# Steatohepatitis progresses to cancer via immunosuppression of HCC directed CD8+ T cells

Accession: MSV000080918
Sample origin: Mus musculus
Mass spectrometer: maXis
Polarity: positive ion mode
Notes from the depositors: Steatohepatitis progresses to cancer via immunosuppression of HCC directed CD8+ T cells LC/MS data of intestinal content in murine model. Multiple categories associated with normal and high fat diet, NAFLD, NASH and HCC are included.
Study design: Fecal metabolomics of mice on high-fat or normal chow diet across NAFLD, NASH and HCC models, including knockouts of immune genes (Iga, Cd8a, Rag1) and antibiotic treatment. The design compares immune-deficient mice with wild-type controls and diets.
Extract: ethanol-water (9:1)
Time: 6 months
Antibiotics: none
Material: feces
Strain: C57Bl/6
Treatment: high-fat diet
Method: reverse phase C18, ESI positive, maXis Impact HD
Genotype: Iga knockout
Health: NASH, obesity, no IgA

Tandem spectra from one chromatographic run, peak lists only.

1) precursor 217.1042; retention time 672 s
<x>86.057 131.962 133.932 140.969 150.096 151.945 199.101 207.140 217.105</x>
<abundance>0.105 0.091 0.251 0.064 0.137 0.114 0.050 0.137 1.000</abundance>

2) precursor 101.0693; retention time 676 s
<x>89.001 101.070</x>
<abundance>0.119 1.000</abundance>

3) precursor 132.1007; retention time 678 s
<x>86.094 106.014 109.022 111.018 121.964 123.964 132.101</x>
<abundance>0.298 0.072 0.043 0.044 1.000 0.103 0.349</abundance>

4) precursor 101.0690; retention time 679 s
<x>88.003 98.006 101.069</x>
<abundance>0.044 0.118 1.000</abundance>

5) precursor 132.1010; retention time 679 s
<x>86.095 97.012 109.018 111.017 121.965 122.968 123.962 132.102</x>
<abundance>0.313 0.049 0.107 0.060 1.000 0.072 0.270 0.556</abundance>

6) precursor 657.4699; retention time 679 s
<x>121.097 133.099 235.127 621.438 639.422 639.465 640.471 641.469 654.461 655.343 655.384 655.446 655.522 657.469</x>
<abundance>0.039 0.048 0.039 0.089 0.059 0.144 0.068 0.053 0.039 0.046 0.040 0.377 0.172 1.000</abundance>

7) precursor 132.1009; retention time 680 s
<x>86.095 121.965 123.963 132.099</x>
<abundance>0.083 1.000 0.083 0.201</abundance>

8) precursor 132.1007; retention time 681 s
<x>86.094 121.965 123.963 132.101</x>
<abundance>0.151 1.000 0.102 0.204</abundance>

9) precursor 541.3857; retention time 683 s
<x>189.117 245.151 264.267 282.261 282.281 283.281 300.295 521.472 525.251 527.699 539.275 539.366 539.420 541.384</x>
<abundance>0.022 0.024 0.043 0.025 0.047 0.035 0.106 0.021 0.022 0.024 0.026 0.081 0.021 1.000</abundance>

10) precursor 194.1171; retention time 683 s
<x>107.047 135.047 136.058 136.075 151.111 152.077 152.956 171.961 177.125 194.114</x>
<abundance>0.064 0.320 0.109 0.075 0.184 0.079 0.117 0.090 0.102 1.000</abundance>

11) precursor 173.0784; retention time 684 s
<x>85.062 88.072 126.120 126.973 127.965 130.059 131.927 133.929 173.076</x>
<abundance>0.083 0.083 0.138 0.055 0.119 0.170 0.126 0.099 1.000</abundance>

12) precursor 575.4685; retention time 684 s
<x>181.159 279.235 389.343 443.353 461.365 462.370 557.453 558.484 559.465 560.477 572.444 573.414 573.451 575.460</x>
<abundance>0.216 0.431 0.230 0.304 0.580 0.420 1.000 0.216 0.343 0.265 0.449 0.657 0.777 0.792</abundance>

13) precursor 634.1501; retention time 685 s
<x>101.069 279.237 285.011 301.060 307.259 335.149 358.077 372.103 373.106 631.389 631.451 631.507 632.435 634.155</x>
<abundance>0.163 0.212 0.233 0.191 0.188 0.226 0.243 0.191 0.208 0.320 0.545 0.285 0.295 1.000</abundance>

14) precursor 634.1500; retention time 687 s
<x>95.087 189.006 225.045 301.071 302.066 356.078 358.065 374.089 536.448 627.844 631.389 631.458 632.455 634.153</x>
<abundance>0.175 0.167 0.145 0.187 0.205 0.110 0.157 0.140 0.130 0.135 0.262 0.545 0.150 1.000</abundance>

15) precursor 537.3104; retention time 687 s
<x>185.074 220.095 236.219 262.158 264.272 282.282 297.273 300.291 326.817 399.143 517.476 535.323 535.397 537.310</x>
<abundance>0.070 0.064 0.073 0.075 0.104 0.170 0.072 0.137 0.066 0.072 0.068 0.068 0.073 1.000</abundance>

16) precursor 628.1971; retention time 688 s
<x>223.063 225.045 285.008 297.083 299.062 300.064 355.071 356.074 357.070 371.102 372.106 373.098 445.117 446.119</x>
<abundance>0.393 0.255 0.295 0.148 0.224 0.149 0.425 0.186 0.120 1.000 0.445 0.150 0.248 0.143</abundance>

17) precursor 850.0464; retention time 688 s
<x>147.121 218.033 245.946 283.021 299.252 375.184 563.980 655.972 676.009 754.454 808.004 809.005 846.586 850.050</x>
<abundance>0.062 0.058 0.096 0.068 0.073 0.055 0.074 0.079 0.063 0.057 1.000 0.192 0.112 0.402</abundance>

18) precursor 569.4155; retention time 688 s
<x>138.052 144.064 186.076 204.088 205.090 264.272 265.278 279.004 282.278 300.292 566.548 567.407 567.553 569.420</x>
<abundance>0.101 0.212 0.124 0.168 0.146 0.157 0.088 0.120 0.211 0.335 0.451 0.302 0.307 1.000</abundance>

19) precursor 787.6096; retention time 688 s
<x>124.998 184.073 185.073 783.578 784.585 785.573 787.608</x>
<abundance>0.043 1.000 0.056 0.059 0.052 0.044 0.108</abundance>

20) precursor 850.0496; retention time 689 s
<x>234.189 236.959 251.174 283.021 319.950 481.971 485.027 588.529 635.952 655.977 759.804 808.003 809.001 850.053</x>
<abundance>0.073 0.067 0.071 0.097 0.093 0.069 0.075 0.085 0.087 0.069 0.087 1.000 0.160 0.254</abundance>

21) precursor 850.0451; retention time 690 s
<x>158.999 283.025 285.020 321.029 564.964 588.544 655.984 807.936 808.005 808.988 846.572 847.429 848.125 850.054</x>
<abundance>0.056 0.124 0.051 0.072 0.052 0.096 0.054 0.096 1.000 0.096 0.069 0.064 0.049 0.297</abundance>

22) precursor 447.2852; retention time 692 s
<x>95.083 151.075 159.117 177.128 187.036 189.010 207.129 280.301 301.232 404.735 427.375 429.342 445.309 447.289</x>
<abundance>0.077 0.099 0.058 0.085 0.428 0.060 0.072 0.066 0.060 0.072 0.081 0.075 0.087 1.000</abundance>

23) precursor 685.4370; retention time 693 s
<x>264.269 309.205 325.275 339.291 487.388 629.592 670.531 682.457 682.488 683.383 683.432 683.479 683.535 685.438</x>
<abundance>0.082 0.048 0.051 0.048 0.044 0.048 0.082 0.072 0.063 0.043 0.054 0.101 0.064 1.000</abundance>

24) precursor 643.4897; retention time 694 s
<x>219.136 236.141 264.270 364.257 396.245 445.141 625.491 628.607 640.395 640.481 640.909 641.393 641.477 643.493</x>
<abundance>0.031 0.046 0.030 0.060 0.031 0.029 0.037 0.031 0.065 0.081 0.078 0.058 0.504 1.000</abundance>

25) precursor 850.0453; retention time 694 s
<x>183.048 184.071 219.216 245.077 283.018 287.007 563.972 583.976 633.471 768.485 807.999 809.007 847.640 850.048</x>
<abundance>0.073 0.087 0.077 0.073 0.202 0.097 0.079 0.071 0.075 0.073 1.000 0.230 0.085 0.278</abundance>

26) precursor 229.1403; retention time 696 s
<x>119.974 143.959 149.073 162.973 163.968 165.960 182.953 184.892 185.883 186.995 203.030 211.079 213.117 229.139</x>
<abundance>0.091 0.101 0.073 0.087 0.094 0.101 0.084 0.073 0.073 0.087 0.091 0.087 0.084 1.000</abundance>

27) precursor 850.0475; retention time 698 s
<x>117.071 245.942 339.294 359.050 563.974 655.988 675.983 695.989 711.513 808.000 808.966 808.989 847.610 850.036</x>
<abundance>0.074 0.059 0.067 0.088 0.071 0.092 0.128 0.076 0.064 1.000 0.080 0.078 0.064 0.346</abundance>

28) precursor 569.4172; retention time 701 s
<x>81.068 252.273 264.267 282.277 300.291 310.312 548.539 549.544 551.417 566.347 566.554 567.398 567.554 569.418</x>
<abundance>0.064 0.078 0.158 0.064 0.087 0.071 0.049 0.091 0.046 0.045 0.188 0.120 0.134 1.000</abundance>

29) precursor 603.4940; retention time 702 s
<x>277.223 299.238 324.291 348.266 361.159 389.336 391.363 417.368 489.389 585.479 600.466 601.421 601.467 603.492</x>
<abundance>0.232 0.183 0.131 0.138 0.125 0.183 0.171 0.272 0.202 0.153 0.223 0.239 0.373 1.000</abundance>

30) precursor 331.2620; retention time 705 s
<x>81.060 132.994 180.916 207.126 211.119 223.116 247.873 272.883 282.899 283.026 285.022 312.289 329.228 331.262</x>
<abundance>0.060 0.057 0.070 0.062 0.073 0.068 0.073 0.078 0.065 0.076 0.091 0.068 0.076 1.000</abundance>

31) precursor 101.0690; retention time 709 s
<x>88.999 98.006 101.069</x>
<abundance>0.074 0.106 1.000</abundance>

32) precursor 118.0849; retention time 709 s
<x>75.910 94.945 98.945 107.916 118.084</x>
<abundance>0.067 0.211 0.083 0.064 1.000</abundance>

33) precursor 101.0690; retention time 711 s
<x>100.066 100.507 101.069</x>
<abundance>0.110 0.599 1.000</abundance>

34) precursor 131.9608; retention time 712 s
<x>86.094 97.011 121.964 131.961</x>
<abundance>0.170 0.041 1.000 0.144</abundance>

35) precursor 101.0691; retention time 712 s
<x>79.008 79.992 81.995 101.068</x>
<abundance>0.105 0.083 0.100 1.000</abundance>

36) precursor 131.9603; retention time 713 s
<x>111.020 112.016 121.965 123.964 131.959</x>
<abundance>0.052 0.066 1.000 0.132 0.066</abundance>

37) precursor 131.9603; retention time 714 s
<x>86.095 121.965 123.959 131.963</x>
<abundance>0.200 1.000 0.050 0.089</abundance>

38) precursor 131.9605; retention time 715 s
<x>86.095 97.009 121.964 123.967 131.963</x>
<abundance>0.100 0.074 1.000 0.043 0.096</abundance>

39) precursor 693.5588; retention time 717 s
<x>184.072 282.282 308.296 326.302 534.522 551.513 552.533 553.538 554.544 690.525 690.587 691.459 691.520 693.556</x>
<abundance>0.172 0.059 0.061 0.088 0.086 0.200 1.000 0.191 0.059 0.065 0.072 0.158 0.115 0.570</abundance>

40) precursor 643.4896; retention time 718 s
<x>178.117 640.463 640.597 641.472 641.545 643.489</x>
<abundance>0.051 0.201 0.065 1.000 0.057 0.624</abundance>

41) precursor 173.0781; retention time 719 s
<x>130.062 136.923 149.019 173.076</x>
<abundance>0.061 0.064 0.066 1.000</abundance>

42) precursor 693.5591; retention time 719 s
<x>184.073 205.053 284.295 326.303 551.498 552.534 553.535 554.550 672.958 690.514 690.566 691.465 691.552 693.559</x>
<abundance>0.392 0.087 0.101 0.073 0.179 0.675 0.319 0.106 0.075 0.148 0.179 0.260 0.120 1.000</abundance>

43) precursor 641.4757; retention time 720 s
<x>203.100 263.158 303.160 329.233 403.364 603.514 621.531 623.465 638.436 638.521 638.612 639.459 639.536 641.472</x>
<abundance>0.041 0.051 0.073 0.037 0.050 0.048 0.049 0.040 0.078 0.193 0.052 0.478 0.059 1.000</abundance>

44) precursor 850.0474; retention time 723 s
<x>184.074 227.929 270.087 290.263 451.953 504.357 675.971 808.001 809.004 810.003 846.562 847.598 848.534 850.049</x>
<abundance>0.200 0.155 0.155 0.150 0.245 0.155 0.277 1.000 0.391 0.327 0.309 0.164 0.255 0.687</abundance>

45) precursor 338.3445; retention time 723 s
<x>97.100 100.075 109.103 127.108 135.109 172.080 188.873 194.870 287.264 302.721 316.690 322.326 336.315 338.344</x>
<abundance>0.100 0.116 0.092 0.108 0.096 0.120 0.104 0.108 0.129 0.133 0.213 0.100 0.225 1.000</abundance>

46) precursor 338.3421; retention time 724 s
<x>95.084 125.133 142.984 159.009 181.079 231.098 282.974 293.263 311.197 311.900 318.301 321.319 322.306 338.345</x>
<abundance>0.069 0.095 0.064 0.085 0.069 0.082 0.103 0.069 0.120 0.077 0.095 0.141 0.161 1.000</abundance>

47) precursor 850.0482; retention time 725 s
<x>228.909 237.971 297.932 305.976 319.932 338.189 543.962 583.974 714.388 765.329 780.542 807.996 809.004 850.045</x>
<abundance>0.156 0.122 0.129 0.136 0.159 0.122 0.342 0.119 0.136 0.122 0.139 1.000 0.125 0.366</abundance>

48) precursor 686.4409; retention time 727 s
<x>135.079 184.073 303.228 331.264 390.853 648.524 666.490 669.507 679.964 683.490 684.481 684.516 684.573 686.440</x>
<abundance>0.058 0.264 0.048 0.053 0.055 0.053 0.074 0.086 0.053 0.183 0.155 0.120 0.054 1.000</abundance>

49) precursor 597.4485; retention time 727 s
<x>110.045 137.134 140.057 252.212 279.231 312.322 318.213 573.909 581.456 594.494 594.583 595.506 595.572 597.452</x>
<abundance>0.090 0.078 0.088 0.078 0.113 0.084 0.094 0.080 0.088 0.109 0.103 0.413 0.133 1.000</abundance>

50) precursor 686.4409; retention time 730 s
<x>101.073 117.090 184.072 295.097 347.259 407.310 445.124 446.120 676.427 683.487 683.553 684.492 684.544 686.440</x>
<abundance>0.044 0.036 0.138 0.034 0.031 0.030 0.038 0.032 0.027 0.232 0.162 0.127 0.065 1.000</abundance>

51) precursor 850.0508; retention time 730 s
<x>101.076 184.069 246.000 613.449 665.452 665.853 675.998 807.998 809.008 839.629 846.539 847.505 847.586 850.053</x>
<abundance>0.075 0.065 0.058 0.062 0.073 0.079 0.104 1.000 0.104 0.060 0.075 0.058 0.079 0.348</abundance>

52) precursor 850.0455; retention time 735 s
<x>184.075 391.922 398.180 561.975 563.977 577.525 628.859 676.001 757.552 808.001 809.007 846.583 847.521 850.051</x>
<abundance>0.192 0.079 0.084 0.084 0.117 0.086 0.089 0.105 0.086 1.000 0.187 0.126 0.093 0.437</abundance>

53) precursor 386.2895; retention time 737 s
<x>93.067 106.063 107.066 108.067 195.118 198.053 216.923 246.952 309.133 361.975 383.410 384.213 386.289</x>
<abundance>0.059 1.000 0.118 0.059 0.047 0.047 0.051 0.074 0.083 0.049 0.059 0.088 0.127</abundance>

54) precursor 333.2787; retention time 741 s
<x>131.842 185.050 191.003 194.046 200.050 200.113 203.018 218.056 230.096 240.270 293.121 304.901 316.237 331.155</x>
<abundance>0.288 0.808 0.442 0.654 0.385 0.462 0.404 0.269 0.250 1.000 0.346 0.481 0.462 0.538</abundance>

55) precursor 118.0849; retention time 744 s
<x>94.945 118.084</x>
<abundance>0.101 1.000</abundance>

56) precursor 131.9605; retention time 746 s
<x>86.094 121.965 131.960</x>
<abundance>0.105 1.000 0.106</abundance>

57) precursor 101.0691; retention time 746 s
<x>79.994 89.000 99.004 101.070</x>
<abundance>0.046 0.046 0.064 1.000</abundance>

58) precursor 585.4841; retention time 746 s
<x>109.098 131.087 163.108 167.111 189.169 252.270 264.269 305.252 523.470 564.528 569.485 582.448 583.467 585.491</x>
<abundance>0.120 0.123 0.146 0.144 0.158 0.125 0.427 0.113 0.130 0.189 0.113 0.238 0.731 1.000</abundance>

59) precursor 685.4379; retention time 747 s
<x>125.090 128.985 200.037 240.069 548.450 613.837 646.453 649.436 649.479 681.495 682.476 682.554 683.517 685.432</x>
<abundance>0.059 0.052 0.071 0.060 0.052 0.052 0.063 0.054 0.082 0.063 0.054 0.142 0.356 1.000</abundance>

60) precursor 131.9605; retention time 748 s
<x>86.095 121.965 123.961 131.960</x>
<abundance>0.172 1.000 0.043 0.208</abundance>

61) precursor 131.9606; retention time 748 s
<x>86.095 121.965 123.966 131.962</x>
<abundance>0.075 1.000 0.047 0.233</abundance>

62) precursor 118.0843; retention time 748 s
<x>80.938 98.944 118.084</x>
<abundance>0.063 0.055 1.000</abundance>

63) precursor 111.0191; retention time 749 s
<x>78.995 82.936 88.006 97.007 98.008 100.009 100.943 106.013 107.932 109.019</x>
<abundance>0.308 0.187 0.580 0.542 0.280 0.542 0.122 1.000 0.196 0.561</abundance>

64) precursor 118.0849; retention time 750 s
<x>98.948 118.084</x>
<abundance>0.115 1.000</abundance>

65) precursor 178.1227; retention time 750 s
<x>135.063 137.920 149.083 178.124</x>
<abundance>0.078 0.075 0.078 1.000</abundance>

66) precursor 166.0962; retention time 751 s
<x>84.040 120.072 124.085 125.077 166.096</x>
<abundance>0.066 0.095 0.324 0.089 1.000</abundance>

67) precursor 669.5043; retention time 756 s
<x>163.150 261.153 265.252 317.214 319.189 362.247 621.438 648.637 649.640 666.644 667.425 667.495 667.648 669.504</x>
<abundance>0.038 0.040 0.048 0.039 0.041 0.040 0.042 0.044 0.043 0.076 0.115 0.251 0.065 1.000</abundance>

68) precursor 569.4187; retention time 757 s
<x>138.064 164.918 180.077 219.096 233.116 290.180 303.222 313.260 452.314 566.495 566.561 567.427 567.483 569.418</x>
<abundance>0.049 0.029 0.031 0.034 0.039 0.056 0.033 0.029 0.033 0.030 0.031 0.085 0.034 1.000</abundance>

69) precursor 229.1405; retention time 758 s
<x>115.960 117.977 119.088 144.988 147.119 148.087 149.070 156.980 163.962 184.889 206.998 211.124 229.139</x>
<abundance>0.047 0.128 0.094 0.089 0.089 0.094 0.085 0.106 0.064 0.068 0.123 0.123 1.000</abundance>

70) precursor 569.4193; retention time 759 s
<x>111.080 135.104 151.152 164.920 290.182 312.264 426.419 485.392 520.518 530.507 566.572 567.463 567.493 569.419</x>
<abundance>0.056 0.036 0.036 0.047 0.070 0.044 0.037 0.039 0.044 0.038 0.054 0.053 0.043 1.000</abundance>

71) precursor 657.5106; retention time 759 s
<x>86.059 110.036 133.096 176.150 285.221 350.210 463.798 615.377 637.353 654.507 655.382 655.446 655.527 657.509</x>
<abundance>0.031 0.034 0.028 0.028 0.030 0.029 0.036 0.032 0.032 0.117 0.044 0.042 0.592 1.000</abundance>

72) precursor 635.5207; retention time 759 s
<x>279.236 330.253 507.459 515.478 525.467 526.467 543.476 544.479 616.456 617.526 632.403 632.488 633.411 633.503</x>
<abundance>0.301 0.215 0.177 0.376 1.000 0.383 0.579 0.316 0.177 0.187 0.206 0.260 0.250 0.339</abundance>

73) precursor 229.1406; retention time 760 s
<x>147.953 149.071 163.084 168.074 169.061 173.078 187.094 189.114 211.100 229.139</x>
<abundance>0.088 0.095 0.098 0.060 0.070 0.102 0.074 0.077 0.091 1.000</abundance>

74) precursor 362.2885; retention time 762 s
<x>106.064 107.065 360.246 362.294</x>
<abundance>1.000 0.101 0.049 0.125</abundance>

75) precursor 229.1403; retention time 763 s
<x>119.975 132.050 148.083 157.126 160.083 181.973 187.098 190.096 212.227 229.142</x>
<abundance>0.097 0.097 0.081 0.045 0.061 0.078 0.071 0.065 0.061 1.000</abundance>

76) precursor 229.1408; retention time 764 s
<x>120.985 145.925 145.952 148.090 163.971 171.997 172.081 175.096 185.095 186.981 229.141</x>
<abundance>0.073 0.038 0.180 0.082 0.053 0.056 0.044 0.047 0.091 0.058 1.000</abundance>

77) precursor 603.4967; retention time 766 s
<x>279.232 307.260 389.340 417.366 425.330 489.401 585.488 587.512 588.506 600.464 600.512 601.476 601.524 603.491</x>
<abundance>0.258 0.210 0.495 0.154 0.146 0.264 0.283 0.372 0.162 0.391 0.152 0.979 0.364 1.000</abundance>

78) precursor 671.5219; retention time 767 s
<x>264.161 345.245 346.246 362.227 635.508 638.527 667.487 668.450 668.496 669.511 669.614 671.526</x>
<abundance>0.037 0.030 0.034 0.039 0.054 0.032 0.035 0.047 0.128 0.715 0.044 1.000</abundance>

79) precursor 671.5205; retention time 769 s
<x>207.139 263.163 305.181 342.159 374.273 375.288 636.518 653.540 668.453 668.501 669.398 669.505 669.964 671.522</x>
<abundance>0.049 0.045 0.043 0.030 0.040 0.030 0.030 0.041 0.034 0.153 0.087 0.637 0.071 1.000</abundance>

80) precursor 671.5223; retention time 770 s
<x>95.082 263.156 264.164 364.260 668.493 669.381 669.442 669.509 669.924 669.968 671.521</x>
<abundance>0.027 0.039 0.028 0.032 0.086 0.041 0.074 0.578 0.025 0.038 1.000</abundance>

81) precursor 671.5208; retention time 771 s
<x>207.133 263.163 345.238 364.254 386.815 635.487 668.439 668.495 668.656 669.505 669.620 669.953 671.522</x>
<abundance>0.026 0.049 0.028 0.039 0.023 0.027 0.022 0.041 0.035 0.524 0.026 0.036 1.000</abundance>

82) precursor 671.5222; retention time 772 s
<x>234.155 263.163 289.176 291.198 364.258 419.281 668.431 668.498 669.350 669.416 669.509 669.935 669.984 671.522</x>
<abundance>0.022 0.060 0.023 0.021 0.032 0.023 0.025 0.066 0.026 0.071 0.461 0.023 0.025 1.000</abundance>

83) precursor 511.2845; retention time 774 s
<x>142.939 144.932 160.945 216.174 308.792 452.183 469.776 478.320 488.830 511.278</x>
<abundance>1.000 0.100 0.084 0.060 0.044 0.042 0.070 0.040 0.040 0.282</abundance>

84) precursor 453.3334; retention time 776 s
<x>157.987 173.136 177.105 187.035 188.040 200.138 204.117 205.047 237.107 275.144 393.094 405.365 447.281 453.335</x>
<abundance>0.079 0.057 0.094 1.000 0.184 0.088 0.062 0.059 0.068 0.085 0.062 0.054 0.082 0.978</abundance>

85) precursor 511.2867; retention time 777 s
<x>142.939 160.948 181.082 207.098 250.252 256.264 258.163 264.266 297.258 337.812 348.967 492.472 511.279</x>
<abundance>1.000 0.118 0.042 0.042 0.051 0.044 0.051 0.058 0.046 0.042 0.042 0.064 0.164</abundance>

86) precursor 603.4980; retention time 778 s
<x>95.083 97.102 193.123 217.146 277.216 359.299 385.322 485.422 585.496 586.485 587.509 600.459 601.484 603.500</x>
<abundance>0.080 0.113 0.109 0.094 0.096 0.093 0.087 0.094 0.165 0.114 0.123 0.160 1.000 0.755</abundance>

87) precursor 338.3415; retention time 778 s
<x>85.097 97.094 136.118 159.033 191.074 237.112 238.053 244.107 254.213 278.155 282.273 322.305 336.061 338.342</x>
<abundance>0.063 0.103 0.111 0.089 0.081 0.092 0.085 0.085 0.107 0.074 0.107 0.111 0.078 1.000</abundance>

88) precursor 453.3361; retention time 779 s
<x>187.037 188.043 205.043 281.093 313.127 435.308 450.287 450.426 451.224 453.332</x>
<abundance>0.434 0.059 0.054 0.076 0.054 0.049 0.064 0.059 0.042 1.000</abundance>

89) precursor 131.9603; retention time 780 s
<x>86.093 121.964 131.962</x>
<abundance>0.102 1.000 0.174</abundance>

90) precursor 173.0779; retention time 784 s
<x>130.059 131.056 133.066 135.972 148.983 149.979 173.078</x>
<abundance>0.367 0.085 0.093 0.048 0.085 0.109 1.000</abundance>

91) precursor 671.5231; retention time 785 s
<x>199.129 247.181 303.155 345.231 347.256 364.248 403.376 484.529 542.839 584.965 635.503 668.491 669.510 671.522</x>
<abundance>0.038 0.031 0.039 0.032 0.033 0.044 0.039 0.041 0.038 0.040 0.044 0.143 0.672 1.000</abundance>
